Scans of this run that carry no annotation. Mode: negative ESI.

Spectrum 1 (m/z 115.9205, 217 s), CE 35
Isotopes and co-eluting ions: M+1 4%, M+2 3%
msms <- data.frame(mass = c(74.024, 97.931, 98.025, 99.925, 115.921),
  I = c(12, 24, 12, 100, 62))

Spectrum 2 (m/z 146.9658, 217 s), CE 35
msms <- data.frame(mass = c(59.014, 61.988, 100.933, 101.024, 102.932),
  I = c(2, 100, 2, 2, 5))

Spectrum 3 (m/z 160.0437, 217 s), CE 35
msms <- data.frame(mass = c(70.921, 99.926, 106.043, 116.928, 141.928, 142.989, 149.940, 149.969, 149.977, 149.985, 149.992, 150.000),
  I = c(4, 15, 4, 100, 11, 4, 4, 5, 7, 10, 6, 6))

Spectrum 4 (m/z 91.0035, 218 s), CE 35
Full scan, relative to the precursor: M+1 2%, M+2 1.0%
msms <- data.frame(mass = c(51.250, 57.609, 63.673, 74.172, 77.102, 79.793),
  I = c(91, 100, 93, 89, 83, 85))

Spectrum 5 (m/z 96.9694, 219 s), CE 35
msms <- data.frame(mass = c(78.959, 79.957),
  I = c(85, 100))

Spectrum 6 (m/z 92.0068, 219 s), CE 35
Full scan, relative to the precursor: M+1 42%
msms <- data.frame(mass = c(64.701, 84.130),
  I = c(100, 96))

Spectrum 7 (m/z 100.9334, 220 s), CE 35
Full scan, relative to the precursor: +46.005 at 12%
msms <- data.frame(mass = c(57.034, 58.430, 78.874, 84.658, 97.010),
  I = c(100, 56, 63, 56, 66))

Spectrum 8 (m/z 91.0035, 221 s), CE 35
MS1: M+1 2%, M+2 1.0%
msms <- data.frame(mass = c(59.566, 59.580, 62.524, 73.752),
  I = c(100, 83, 94, 83))

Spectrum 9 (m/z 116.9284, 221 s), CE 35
msms <- data.frame(mass = c(73.029, 99.925, 116.928),
  I = c(10, 100, 85))

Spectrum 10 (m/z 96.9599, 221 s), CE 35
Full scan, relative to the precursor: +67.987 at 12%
msms <- data.frame(mass = c(78.959, 79.957, 96.960),
  I = c(37, 47, 100))

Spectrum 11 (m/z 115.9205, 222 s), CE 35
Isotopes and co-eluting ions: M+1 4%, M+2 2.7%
msms <- data.frame(mass = c(57.064, 74.024, 83.905, 97.931, 99.925, 115.920),
  I = c(8, 11, 9, 12, 100, 81))

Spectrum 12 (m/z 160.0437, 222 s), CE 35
msms <- data.frame(mass = c(64.021, 64.932, 93.106, 97.082, 99.926, 110.977, 116.928, 119.913, 139.983, 141.928, 142.925),
  I = c(3, 3, 3, 4, 10, 3, 100, 4, 4, 11, 6))

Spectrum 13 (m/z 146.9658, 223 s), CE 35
msms <- data.frame(mass = c(59.014, 61.988, 101.005, 101.024, 102.932),
  I = c(2, 100, 3, 4, 4))

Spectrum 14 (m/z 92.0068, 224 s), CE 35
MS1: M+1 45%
msms <- data.frame(mass = c(52.698, 56.495, 57.212, 59.415, 71.825, 76.383, 84.129),
  I = c(76, 76, 71, 100, 76, 71, 80))

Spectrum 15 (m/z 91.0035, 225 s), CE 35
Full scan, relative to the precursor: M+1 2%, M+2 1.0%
msms <- data.frame(mass = c(51.761, 51.780, 58.464, 58.978, 62.448),
  I = c(87, 94, 100, 80, 73))

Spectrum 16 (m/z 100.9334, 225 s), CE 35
msms <- data.frame(mass = c(57.943, 70.895, 95.892),
  I = c(100, 92, 86))

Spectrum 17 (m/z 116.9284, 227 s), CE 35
msms <- data.frame(mass = c(73.029, 99.925, 116.928),
  I = c(8, 100, 84))

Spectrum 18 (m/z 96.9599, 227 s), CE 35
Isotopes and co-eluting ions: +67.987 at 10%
msms <- data.frame(mass = c(78.959, 79.957, 96.960),
  I = c(38, 45, 100))

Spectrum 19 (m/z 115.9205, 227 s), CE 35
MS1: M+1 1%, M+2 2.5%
msms <- data.frame(mass = c(74.024, 83.931, 99.925, 115.920),
  I = c(12, 8, 100, 64))

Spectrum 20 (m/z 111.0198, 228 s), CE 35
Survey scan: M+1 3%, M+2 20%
msms <- data.frame(mass = c(59.807, 66.497, 73.592, 78.959, 79.808, 83.457, 86.116, 111.020),
  I = c(19, 19, 21, 36, 20, 19, 23, 100))

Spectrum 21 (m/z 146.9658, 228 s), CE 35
msms <- data.frame(mass = c(61.988, 71.050, 77.882, 101.005, 102.932),
  I = c(100, 3, 2, 4, 5))

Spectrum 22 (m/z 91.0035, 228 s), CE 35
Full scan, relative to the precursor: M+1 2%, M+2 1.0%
msms <- data.frame(mass = c(51.075, 55.301, 78.565),
  I = c(89, 100, 96))

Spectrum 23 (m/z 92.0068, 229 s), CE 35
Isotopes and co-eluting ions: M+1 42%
msms <- data.frame(mass = c(53.293, 53.363, 60.194, 76.664, 82.343),
  I = c(79, 81, 89, 84, 100))

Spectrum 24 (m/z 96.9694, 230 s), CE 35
msms <- data.frame(mass = c(78.959, 79.957),
  I = c(77, 100))

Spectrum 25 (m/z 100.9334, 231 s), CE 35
msms <- data.frame(mass = c(59.070, 59.075, 82.928, 100.933),
  I = c(61, 79, 70, 100))

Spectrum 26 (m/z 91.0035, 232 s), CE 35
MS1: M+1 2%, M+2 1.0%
msms <- data.frame(mass = c(52.882, 53.359, 71.265, 86.861),
  I = c(88, 100, 87, 83))

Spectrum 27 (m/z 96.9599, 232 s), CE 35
msms <- data.frame(mass = c(78.959, 79.957, 96.960),
  I = c(38, 47, 100))

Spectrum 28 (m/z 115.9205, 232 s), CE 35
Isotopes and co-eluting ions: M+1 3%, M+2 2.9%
msms <- data.frame(mass = c(58.922, 74.025, 97.931, 99.925, 115.920),
  I = c(9, 10, 18, 100, 79))

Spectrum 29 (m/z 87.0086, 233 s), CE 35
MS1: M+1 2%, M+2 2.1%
msms <- data.frame(mass = c(51.854, 52.356, 54.766, 58.959, 60.370, 67.298, 69.728, 70.284, 71.641, 73.120, 87.009),
  I = c(27, 21, 21, 21, 20, 20, 21, 28, 21, 24, 100))

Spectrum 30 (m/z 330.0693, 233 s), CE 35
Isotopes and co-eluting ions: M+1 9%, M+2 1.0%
msms <- data.frame(mass = c(61.988),
  I = c(100))

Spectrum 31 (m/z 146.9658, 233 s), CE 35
msms <- data.frame(mass = c(55.030, 61.988, 62.038, 71.050, 83.956, 102.932, 124.840),
  I = c(3, 100, 3, 7, 4, 6, 3))

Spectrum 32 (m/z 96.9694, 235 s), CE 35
msms <- data.frame(mass = c(78.959, 79.957),
  I = c(83, 100))

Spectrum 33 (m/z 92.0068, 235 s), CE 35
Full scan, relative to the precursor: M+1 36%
msms <- data.frame(mass = c(53.155, 53.448, 53.743, 61.842, 67.127, 70.790, 80.602, 81.160),
  I = c(98, 99, 86, 88, 79, 96, 100, 89))

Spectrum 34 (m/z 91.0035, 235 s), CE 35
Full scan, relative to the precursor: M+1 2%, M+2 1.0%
msms <- data.frame(mass = c(51.778, 56.503, 61.236, 63.198, 66.737, 68.385, 73.579, 74.003),
  I = c(87, 100, 90, 82, 83, 83, 90, 92))

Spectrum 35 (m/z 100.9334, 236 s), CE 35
msms <- data.frame(mass = c(61.130, 62.698, 64.426, 67.607, 70.552, 77.697, 82.230, 100.933),
  I = c(83, 77, 65, 75, 100, 88, 76, 92))

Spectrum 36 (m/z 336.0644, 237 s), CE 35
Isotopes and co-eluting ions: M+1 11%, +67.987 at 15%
msms <- data.frame(mass = c(56.022, 83.108, 88.047, 135.031, 136.028, 136.034, 179.816, 181.097, 243.880, 261.891, 267.073, 268.077, 284.297, 284.731),
  I = c(3, 3, 3, 100, 15, 61, 3, 3, 9, 12, 20, 62, 3, 3))

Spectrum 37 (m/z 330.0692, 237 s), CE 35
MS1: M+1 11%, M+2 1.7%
msms <- data.frame(mass = c(61.988),
  I = c(100))

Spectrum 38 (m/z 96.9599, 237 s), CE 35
msms <- data.frame(mass = c(78.959, 79.957, 96.960),
  I = c(37, 48, 100))

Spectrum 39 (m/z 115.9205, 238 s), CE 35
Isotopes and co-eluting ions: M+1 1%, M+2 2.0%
msms <- data.frame(mass = c(52.079, 72.045, 94.118, 97.931, 99.926, 115.920),
  I = c(7, 10, 8, 11, 100, 70))

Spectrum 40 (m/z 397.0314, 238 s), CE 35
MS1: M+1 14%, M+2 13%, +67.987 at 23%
msms <- data.frame(mass = c(73.877, 98.939, 135.031, 185.092, 190.988, 204.245, 206.006, 218.983, 264.990, 267.073, 287.865, 326.000, 351.026, 369.036, 371.376, 384.316, 397.031),
  I = c(3, 6, 95, 4, 27, 3, 3, 100, 4, 31, 3, 2, 19, 3, 3, 3, 16))

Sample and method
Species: Homo sapiens
MS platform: Thermo Fusion Tribrid Orbitrap
Preparation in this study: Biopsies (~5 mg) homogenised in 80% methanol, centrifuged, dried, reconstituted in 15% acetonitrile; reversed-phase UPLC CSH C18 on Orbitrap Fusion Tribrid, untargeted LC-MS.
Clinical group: ulcerative colitis
Treatment: before FMT-AID
Material: colon biopsy
This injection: sample source: Biopsy; factor: Pre-FMT
Study: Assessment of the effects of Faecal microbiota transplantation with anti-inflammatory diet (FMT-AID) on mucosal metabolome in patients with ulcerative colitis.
